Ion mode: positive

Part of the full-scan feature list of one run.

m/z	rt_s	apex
636.595	884	2.3e1
115.966	884	2.0e1
540.521	884	1.8e1
542.173	884	5.1e1
223.982	884	2.6e1
506.226	885	3.5e1
673.389	885	1.9e1
184.984	885	7.4e1
141.983	885	5.6e1
337.256	885	2.3e1
243.878	886	5.3e1
529.204	886	2.2e1
604.541	886	1.8e1
529.346	886	3.2e1
536.475	886	2.2e1
970.493	886	2.2e1
562.476	886	2.0e1
509.233	886	1.9e1
989.426	886	1.8e1
602.519	887	1.6e1
664.618	887	1.6e1
315.270	887	2.4e1
186.976	888	3.9e1
564.503	888	2.9e1
245.875	888	2.7e1
641.079	888	2.6e1
673.375	888	2.4e1
544.453	888	2.1e1
630.540	888	1.7e1
527.389	888	3.2e1
455.194	888	2.9e1
510.383	888	2.9e1
492.419	888	1.6e1
509.387	889	8.5e1
454.198	889	5.8e1
592.545	889	2.6e1
1025.398	889	2.2e1
851.452	889	4.6e1
868.496	889	4.3e1
494.442	889	2.7e1
